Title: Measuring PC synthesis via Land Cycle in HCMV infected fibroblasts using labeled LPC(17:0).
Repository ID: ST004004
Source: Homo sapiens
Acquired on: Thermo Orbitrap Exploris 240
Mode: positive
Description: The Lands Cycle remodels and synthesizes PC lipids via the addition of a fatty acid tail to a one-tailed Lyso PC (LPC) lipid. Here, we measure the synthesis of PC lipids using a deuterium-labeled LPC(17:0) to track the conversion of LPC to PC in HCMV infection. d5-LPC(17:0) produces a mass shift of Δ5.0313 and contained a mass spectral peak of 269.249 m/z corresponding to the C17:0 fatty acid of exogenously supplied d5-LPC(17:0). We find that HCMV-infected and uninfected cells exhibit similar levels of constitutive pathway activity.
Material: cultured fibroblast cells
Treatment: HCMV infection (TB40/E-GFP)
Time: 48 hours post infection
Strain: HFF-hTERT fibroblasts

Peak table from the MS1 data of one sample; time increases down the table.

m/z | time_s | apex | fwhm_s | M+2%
885.5713 | 407 | 3.2e5 | 8 | -
855.5132 | 407 | 2.9e5 | 6 | -
624.2355 | 407 | 2.8e5 | 11 | -
796.5519 | 407 | 2.2e5 | 4 | -
918.6043 | 407 | 1.9e5 | 8 | -
828.5532 | 407 | 1.8e5 | 7 | -
787.5259 | 408 | 7.6e5 | 9 | -
1077.3422 | 408 | 5.6e5 | 4 | -
861.5301 | 408 | 4.8e5 | 10 | -
653.5496 | 408 | 4.6e5 | 7 | -
743.5861 | 408 | 4.5e5 | 7 | -
1406.1424 | 408 | 4.0e5 | 4 | -
757.0426 | 408 | 3.9e5 | 8 | -
913.5784 | 408 | 3.8e5 | 5 | -
714.5038 | 408 | 3.3e5 | 10 | -
851.5013 | 408 | 3.0e5 | 9 | -
771.6173 | 408 | 2.9e5 | 6 | -
447.3469 | 408 | 2.8e5 | 7 | -
1076.8401 | 408 | 2.0e5 | 5 | -
616.4622 | 408 | 1.8e5 | 8 | -
1285.8028 | 408 | 1.7e5 | 4 | -
863.5383 | 408 | 1.4e5 | 6 | -
228.9660 | 408 | 1.3e5 | 6 | -
783.5146 | 409 | 5.4e5 | 11 | -
664.5267 | 409 | 4.6e5 | 11 | -
1077.8446 | 409 | 3.3e5 | 4 | -
760.2174 | 409 | 3.0e5 | 15 | -
811.5362 | 409 | 2.8e5 | 6 | -
562.4098 | 409 | 2.1e5 | 25 | -
427.1726 | 409 | 1.3e5 | 9 | -
929.5181 | 409 | 1.3e5 | 8 | -
601.5226 | 410 | 3.3e5 | 13 | -
802.4901 | 410 | 2.7e5 | 7 | -
790.5345 | 410 | 2.6e5 | 10 | -
398.3630 | 410 | 2.5e5 | 11 | -
824.5265 | 410 | 2.5e5 | 6 | -
826.5351 | 410 | 2.1e5 | 10 | -
771.5487 | 410 | 2.1e5 | 9 | -
808.5837 | 410 | 2.0e5 | 13 | -
798.5627 | 410 | 1.9e5 | 12 | -
